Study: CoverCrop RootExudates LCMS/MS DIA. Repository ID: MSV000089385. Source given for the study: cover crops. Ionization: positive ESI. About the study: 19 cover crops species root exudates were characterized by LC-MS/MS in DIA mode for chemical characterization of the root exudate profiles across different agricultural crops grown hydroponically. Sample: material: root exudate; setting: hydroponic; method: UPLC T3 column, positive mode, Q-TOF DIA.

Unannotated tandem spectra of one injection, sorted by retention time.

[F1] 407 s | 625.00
strong (>30%): 511.1582 265.1081 272.2378
medium (5-30%): 512.1621 284.2377 149.0238 207.0657 254.1912 268.2073 266.1930 270.2223 447.2932 114.0917 520.3729 273.2417 280.2065 502.2065 282.2229 256.2051 286.2531 242.1914 258.2218

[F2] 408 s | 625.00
strong (>30%): 511.1584 265.1080 272.2381
medium (5-30%): 512.1626 284.2377 149.0238 207.0659 254.1911 268.2075 266.1929 520.3732 270.2219 114.0922 273.2415 282.2224 502.2057 280.2067 447.2933 269.0932 256.2061 266.1119 527.1334

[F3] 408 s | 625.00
strong (>30%): 511.1577 265.1077 272.2379
medium (5-30%): 512.1613 284.2375 149.0239 207.0655 254.1911 266.1918 268.2067 269.0927 520.3725 270.2220 560.2517 114.0919 282.2219 502.2050 256.2057 273.2406 280.2061 258.2220 329.1372

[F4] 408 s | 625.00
strong (>30%): 511.1577 272.2382 265.1077 284.2374
medium (5-30%): 512.1614 149.0234 207.0656 254.1909 269.0926 266.1919 268.2066 256.2064 270.2221 560.2499 280.2066 502.2050 273.2412 282.2216 114.0918 520.3724 258.2218 329.1365

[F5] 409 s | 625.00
strong (>30%): 511.1583 272.2380 284.2377 265.1083
medium (5-30%): 512.1620 207.0654 254.1909 149.0237 256.2063 268.2066 269.0929 502.2060 266.1919 270.2213 282.2223 114.0922 280.2064 273.2409 258.2216 560.2509 329.1373 286.2529

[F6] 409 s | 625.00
strong (>30%): 511.1580 272.2379 284.2375 265.1077
medium (5-30%): 207.0656 512.1616 149.0237 254.1911 256.2061 268.2070 266.1920 270.2226 282.2223 280.2066 258.2224 502.2057 114.0919 273.2412 269.0928 329.1375 286.2530 285.2406

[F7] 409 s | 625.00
strong (>30%): 511.1585 272.2380 284.2378 265.1079
medium (5-30%): 207.0658 512.1625 149.0235 254.1908 268.2071 256.2062 266.1920 270.2227 282.2218 280.2068 114.0918 502.2066 258.2227 273.2414 286.2531 285.2418 260.2378 453.1168

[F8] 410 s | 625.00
strong (>30%): 511.1582 272.2384 284.2379 265.1082
medium (5-30%): 207.0659 512.1620 149.0238 268.2065 254.1913 266.1919 270.2220 280.2065 256.2059 282.2223 114.0920 273.2414 286.2535 285.2411 502.2062 258.2228 260.2369 453.1162

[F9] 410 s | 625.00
strong (>30%): 511.1584 272.2383 284.2380 265.1087
medium (5-30%): 207.0658 512.1624 149.0238 268.2069 266.1920 254.1914 270.2223 256.2066 423.3617 280.2065 282.2227 286.2535 114.0919 273.2418 285.2415 260.2376 258.2224 453.1161

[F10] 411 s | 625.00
strong (>30%): 511.1582 272.2380 284.2381 423.3624 265.1095
medium (5-30%): 207.0661 266.1920 512.1615 254.1915 268.2070 149.0243 270.2219 256.2065 280.2069 424.3655 273.2414 114.0916 581.3828 286.2528 285.2415 282.2228 260.2378

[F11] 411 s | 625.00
strong (>30%): 511.1585 423.3626 272.2381 284.2377 266.1921 265.1101 268.2070 207.0660
medium (5-30%): 254.1914 512.1623 424.3662 256.2069 581.3838 149.0242 270.2224 274.2719 280.2068 286.2528 273.2411 114.0918 282.2225 285.2417

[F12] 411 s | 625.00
strong (>30%): 272.2379 423.3622 511.1580 284.2378 274.2738 265.1100 207.0659 266.1917 268.2069 256.2069 149.0237 424.3656
medium (5-30%): 254.1912 286.2530 581.3839 512.1618 270.2219 280.2070 273.2417 114.0918 242.1909 282.2220

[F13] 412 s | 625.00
strong (>30%): 274.2746 511.1584 272.2380 284.2379 423.3626 149.0238 207.0659
medium (5-30%): 265.1097 453.1160 286.2532 268.2069 256.2066 266.1920 254.1917 512.1623 270.2219 275.2780 280.2069 242.1908 273.2415 581.3846 424.3658

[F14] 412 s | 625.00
strong (>30%): 274.2744 453.1159 149.0238 511.1581 272.2380 207.0656 284.2375 297.0401
medium (5-30%): 265.1083 355.0816 286.2536 189.0552 268.2070 275.2780 413.1237 423.3620 512.1617 454.1190 254.1909 256.2064 266.1918 270.2219

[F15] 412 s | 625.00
strong (>30%): 453.1163 149.0238 274.2745 207.0660 297.0403 272.2382 511.1583 355.0816
medium (5-30%): 284.2379 189.0554 265.1082 413.1236 454.1194 286.2534 268.2065 121.0288 254.1916 275.2776 512.1620 270.2220 266.1926 273.2419

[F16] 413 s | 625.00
strong (>30%): 453.1159 149.0238 297.0399 207.0658 355.0818
medium (5-30%): 274.2745 272.2382 189.0553 413.1237 511.1581 454.1194 284.2377 265.1078 121.0292 286.2531 298.0434 268.2064 254.1910 356.0849 150.0275 273.2413 414.1271

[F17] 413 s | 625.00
strong (>30%): 453.1162 149.0238 297.0401 207.0658 355.0820
medium (5-30%): 413.1238 272.2379 454.1197 189.0555 284.2376 265.1086 274.2734 511.1584 121.0290 286.2533 298.0431 356.0854 414.1278 268.2068 254.1915
weak (<5%): 150.0271 229.0482

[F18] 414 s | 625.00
strong (>30%): 453.1157 149.0237 297.0399 207.0656 355.0814
medium (5-30%): 413.1231 272.2378 189.0552 454.1191 284.2373 265.1077 121.0287 298.0434 356.0845 511.1578 286.2527 268.2063 274.2718 230.2482 327.1414 150.0272 414.1266

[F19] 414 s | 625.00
strong (>30%): 453.1161 149.0238 297.0402 207.0660 355.0816
medium (5-30%): 272.2380 413.1232 454.1194 189.0556 284.2373 265.1083 121.0289 327.1426 286.2533 236.1439 268.2070 511.1582 282.2227 356.0853 298.0437 150.0274 280.2073

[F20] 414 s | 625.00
strong (>30%): 453.1159 149.0238 207.0657 272.2379 297.0402 355.0815 284.2377
medium (5-30%): 413.1239 454.1192 189.0553 327.1420 265.1084 511.1577 286.2527 236.1441 268.2066 121.0287 282.2223 254.1910 280.2066 266.1917 427.1734

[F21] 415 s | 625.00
strong (>30%): 453.1158 149.0236 272.2380 284.2372 207.0656 327.1418 297.0396 355.0816 511.1584
medium (5-30%): 286.2526 413.1237 268.2070 454.1194 236.1437 265.1080 189.0549 282.2220 254.1912 280.2066 427.1736 273.2414 270.2216

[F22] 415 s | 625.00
strong (>30%): 453.1163 327.1422 149.0236 272.2380 284.2379 207.0658 297.0400 511.1581 355.0818
medium (5-30%): 286.2536 268.2065 454.1196 413.1240 265.1088 254.1911 280.2074 189.0553 236.1442 282.2227 274.2547 266.1919 270.2225

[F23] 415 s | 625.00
strong (>30%): 327.1421 453.1163 149.0238 272.2381 207.0660 284.2378 297.0401
medium (5-30%): 355.0818 454.1198 268.2065 286.2534 511.1584 413.1243 189.0552 265.1084 254.1916 328.1454 280.2069 121.0290 256.2065 274.2536 266.1929

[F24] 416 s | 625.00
strong (>30%): 453.1163 327.1422 149.0239 207.0662 272.2379 297.0402 284.2379
medium (5-30%): 355.0821 454.1198 413.1239 189.0553 268.2070 286.2535 265.1085 256.2065 121.0288 328.1461 280.2076 254.1916 274.2545 511.1586 270.2225

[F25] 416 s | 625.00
strong (>30%): 453.1158 327.1420 149.0238 272.2380 284.2379 207.0655 297.0399
medium (5-30%): 355.0814 454.1190 413.1234 286.2531 189.0558 268.2060 256.2059 280.2068 265.1085 121.0285 254.1913 328.1447 258.2222 270.2219 266.1917

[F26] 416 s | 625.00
strong (>30%): 453.1161 149.0238 327.1420 272.2380 284.2379 207.0659
medium (5-30%): 297.0403 355.0820 286.2535 454.1198 268.2067 413.1236 189.0555 256.2071 280.2068 254.1912 265.1085 121.0288 282.2221 258.2220 266.1915 270.2217

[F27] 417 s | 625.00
strong (>30%): 453.1163 149.0238 272.2377 284.2376 286.2536 207.0658 327.1429 297.0400
medium (5-30%): 355.0816 268.2066 454.1198 413.1241 280.2068 256.2068 189.0556 254.1917 282.2224 266.1908 270.2220 265.1089 258.2228 273.2411

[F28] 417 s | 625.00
strong (>30%): 453.1166 272.2384 149.0238 284.2380 286.2537 207.0661 297.0404
medium (5-30%): 268.2069 355.0818 454.1202 280.2072 413.1247 282.2217 254.1912 189.0554 256.2074 270.2224 266.1914 296.2391 273.2417 121.0290 285.2410

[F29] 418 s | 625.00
strong (>30%): 453.1158 272.2376 284.2379 149.0238 286.2532 268.2065 207.0661
medium (5-30%): 297.0397 355.0817 282.2224 454.1192 280.2072 225.1971 266.1907 254.1910 413.1242 270.2215 258.2228 296.2375 273.2417 189.0553 285.2409

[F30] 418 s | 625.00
strong (>30%): 272.2378 453.1158 284.2376 225.1969 149.0238 286.2531 268.2064 207.0658 100.1126 297.0400
medium (5-30%): 282.2214 355.0813 280.2074 254.1909 266.1905 143.1180 270.2216 454.1205 258.2214 296.2372 273.2407 413.1232

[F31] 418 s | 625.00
strong (>30%): 225.1968 272.2380 284.2376 268.2066 100.1125 286.2532 453.1154 143.1180 149.0238
medium (5-30%): 280.2066 254.1904 282.2222 266.1905 207.0661 270.2209 83.0860 226.1993 285.2412 273.2414 296.2375 258.2219 252.1754

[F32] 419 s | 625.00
strong (>30%): 225.1968 284.2376 272.2376 100.1127 268.2064 143.1181 286.2530
medium (5-30%): 254.1905 280.2066 266.1910 226.2001 282.2220 270.2209 83.0860 453.1158 149.0237 273.2415 296.2379 285.2403 274.2531 269.2098 207.0661

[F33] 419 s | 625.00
strong (>30%): 225.1968 284.2377 272.2379 100.1126 268.2067 286.2533
medium (5-30%): 143.1180 254.1911 280.2064 266.1907 226.2002 83.0857 282.2220 270.2219 273.2416 285.2406 296.2376 298.2533 274.2534 269.2097 222.1285 247.1784

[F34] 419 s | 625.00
strong (>30%): 225.1965 272.2378 284.2377 268.2066 100.1124 286.2531 143.1182
medium (5-30%): 254.1908 280.2068 266.1916 282.2227 270.2214 226.1993 285.2410 83.0860 296.2381 135.0809 298.2526 273.2412 274.2537 269.2102 256.2055

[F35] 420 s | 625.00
strong (>30%): 284.2375 272.2376 225.1966 286.2529 268.2062 100.1124 254.1906 266.1910 280.2070
medium (5-30%): 143.1179 270.2214 135.0808 282.2218 485.1795 274.2542 285.2413 298.2528 273.2408 296.2378 256.2061 226.1996 252.1747

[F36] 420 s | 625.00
strong (>30%): 284.2378 272.2381 286.2536 268.2065 225.1967 254.1907 280.2071 266.1919 485.1794
medium (5-30%): 270.2219 282.2222 100.1131 274.2539 135.0809 298.2535 296.2376 285.2408 256.2065 273.2409 252.1749 143.1175 287.2562

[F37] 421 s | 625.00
strong (>30%): 284.2377 272.2380 286.2534 268.2062 471.1994 282.2223 280.2068
medium (5-30%): 485.1792 266.1915 254.1910 274.2536 270.2218 298.2526 219.1745 296.2380 135.0806 252.1754 285.2411 273.2409 225.1963 256.2057 287.2575

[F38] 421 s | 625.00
strong (>30%): 284.2376 272.2382 471.1992 286.2532 268.2067 282.2228 280.2071 266.1911
medium (5-30%): 270.2227 274.2535 254.1909 219.1748 298.2538 252.1757 296.2376 472.2043 285.2409 135.0811 485.1791 273.2414 287.2567 260.2381

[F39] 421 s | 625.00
strong (>30%): 471.1992 284.2375 286.2532 272.2380 268.2063 282.2222 280.2063
medium (5-30%): 266.1920 254.1908 472.2031 252.1755 270.2219 274.2536 298.2532 296.2385 285.2404 287.2565 219.1748 135.0806 273.2412 260.2378 620.3099

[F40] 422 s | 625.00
strong (>30%): 471.1997 286.2534 284.2378 272.2382 270.2373 268.2066 282.2218 280.2070 116.0708 266.1917
medium (5-30%): 252.1759 254.1909 330.2646 298.2526 274.2537 472.2034 296.2386 287.2571 135.0810 285.2408 265.1144 273.2407

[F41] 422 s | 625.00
strong (>30%): 270.2415 284.2379 286.2538 272.2383 116.0710 471.2001 330.2646 268.2067 280.2068
medium (5-30%): 266.1912 282.2221 298.2537 254.1909 252.1759 296.2381 271.2453 274.2550 285.2420 309.1316 135.0806 287.2573 488.2612

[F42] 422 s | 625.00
strong (>30%): 270.2413 116.0709 284.2374 272.2381 286.2532 330.2645 268.2064
medium (5-30%): 266.1912 280.2059 282.2217 298.2531 254.1908 471.2002 271.2451 309.1310 296.2382 252.1760 135.0804 274.2529 278.1909 285.2403 273.2408

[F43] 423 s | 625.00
strong (>30%): 270.2407 284.2375 272.2379 286.2531 116.0708 330.2645 268.2063
medium (5-30%): 282.2219 280.2066 266.1911 298.2531 254.1904 309.1310 296.2375 271.2434 135.0811 274.2528 256.2063 400.1740 252.1744 278.1914 285.2413

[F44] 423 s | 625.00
strong (>30%): 284.2376 270.2389 286.2534 272.2377 268.2061 116.0702 266.1914 240.2327 282.2216 330.2645 280.2061 298.2532 274.2532 254.1911 296.2376
medium (5-30%): 135.0809 309.1313 256.2057 285.2412 429.1897 400.1733 248.1439

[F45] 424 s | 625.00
strong (>30%): 240.2332 284.2376 286.2536 272.2378 270.2347 268.2069 274.2540
medium (5-30%): 266.1917 282.2221 280.2072 298.2534 296.2380 254.1913 248.1439 241.2364 116.0706 429.1896 256.2069 537.3166 423.2895 285.2414 135.0810

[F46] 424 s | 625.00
strong (>30%): 240.2330
medium (5-30%): 284.2376 286.2538 272.2378 274.2533 241.2357 268.2062 423.2889 266.1915 270.2268 282.2215 445.2706 298.2534 296.2378 280.2067 254.1910 248.1439 429.1885 285.2404 135.0810 287.2563
weak (<5%): 537.3149

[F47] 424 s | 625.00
strong (>30%): 240.2329
medium (5-30%): 284.2379 286.2535 241.2361 272.2381 274.2538 423.2889 268.2062 445.2708 282.2215 266.1921 298.2540 280.2067 296.2382 270.2237 254.1914 248.1438
weak (<5%): 439.3575 285.2415 252.1762 490.2328 421.3461

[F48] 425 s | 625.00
strong (>30%): 240.2328
medium (5-30%): 284.2374 286.2534 439.3571 241.2358 272.2375 421.3465 423.2888 268.2065 274.2534 282.2220 266.1913 298.2533 445.2701 280.2065 597.3778 581.3412 270.2228 254.1909 296.2380 440.3598
weak (<5%): 490.2328

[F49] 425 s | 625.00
strong (>30%): 240.2329 439.3572 421.3467 581.3415
medium (5-30%): 597.3784 286.2534 284.2379 440.3607 272.2378 615.3897 241.2360 268.2067 422.3499 582.3447 298.2539 598.3831 282.2223 274.2538 266.1908 254.1911 280.2066 490.2326

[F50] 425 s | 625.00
strong (>30%): 439.3572 581.3412 421.3468 240.2329 597.3780
medium (5-30%): 440.3606 615.3896 286.2535 582.3445 284.2376 422.3500 272.2376 598.3820 529.2055 268.2065 298.2536 282.2223 266.1912 241.2365 490.2328 616.3932 280.2066

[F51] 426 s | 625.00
strong (>30%): 439.3572 581.3414 421.3465 597.3781 440.3608
medium (5-30%): 582.3445 240.2328 615.3895 286.2532 284.2378 529.2049 422.3498 598.3821 272.2376 268.2068 616.3931 298.2534 490.2328 282.2226 280.2068 266.1913 270.2220

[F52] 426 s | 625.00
strong (>30%): 439.3574 581.3414 421.3468 597.3785 440.3607
medium (5-30%): 286.2535 582.3448 615.3895 529.2054 284.2377 422.3502 272.2377 598.3824 240.2327 268.2069 298.2533 280.2064 616.3928 282.2216 490.2314 266.1918 270.2225

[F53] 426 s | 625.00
strong (>30%): 439.3576 581.3418 421.3474 286.2538 597.3793 440.3610
medium (5-30%): 284.2376 515.2263 272.2383 529.2060 615.3892 582.3447 268.2068 422.3505 298.2538 598.3825 280.2067 270.2219 282.2225 309.1292 490.2324 266.1920

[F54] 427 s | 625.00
strong (>30%): 439.3577 286.2535 515.2260 421.3471 284.2375 581.3418 335.1830 597.3781 272.2375
medium (5-30%): 440.3611 298.2530 268.2068 615.3884 280.2068 529.2057 309.1295 270.2228 516.2299 137.0603 282.2217 274.2534 222.1282

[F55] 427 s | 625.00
strong (>30%): 515.2261 286.2537 335.1836 284.2378 439.3575 272.2379 137.0602 298.2539 268.2069
medium (5-30%): 421.3470 516.2291 222.1278 280.2067 309.1310 270.2223 282.2220 287.2570 597.3779 581.3413 296.2388 274.2538 236.1439

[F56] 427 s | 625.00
strong (>30%): 335.1837 286.2537 515.2262 284.2376 137.0604 272.2375 298.2536 268.2068
medium (5-30%): 280.2070 270.2226 222.1285 439.3578 282.2220 287.2571 274.2542 236.1440 516.2306 288.2686 296.2383 309.1315 266.1926 336.1875

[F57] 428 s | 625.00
strong (>30%): 286.2536 335.1839 284.2376 515.2269 298.2534 272.2379 137.0604 268.2062
medium (5-30%): 280.2067 270.2223 287.2568 282.2220 274.2535 236.1443 296.2377 240.1759 266.1918 222.1280 250.1597 254.1909 288.2692 336.1868

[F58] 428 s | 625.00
strong (>30%): 286.2536 284.2379 298.2535 335.1838 272.2380 268.2063
medium (5-30%): 280.2070 282.2225 274.2543 270.2223 137.0606 250.1597 240.1748 287.2568 266.1914 515.2290 256.2067 296.2385 254.1911 311.1472 236.1439 222.1279

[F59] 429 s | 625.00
strong (>30%): 286.2535 284.2377 298.2538 272.2381 268.2067
medium (5-30%): 282.2227 280.2062 270.2226 250.1597 311.1480 274.2532 287.2575 335.1843 266.1916 240.1750 254.1909 256.2064 296.2382 252.1751 532.2859 135.0807 296.3321

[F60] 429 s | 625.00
strong (>30%): 286.2538 296.3320 284.2378 298.2540 272.2377
medium (5-30%): 268.2067 282.2224 280.2074 254.1912 274.2545 311.1479 266.1911 297.3347 270.2224 250.1598 287.2564 313.3589 296.2378 240.1756 252.1750 256.2065 300.2691
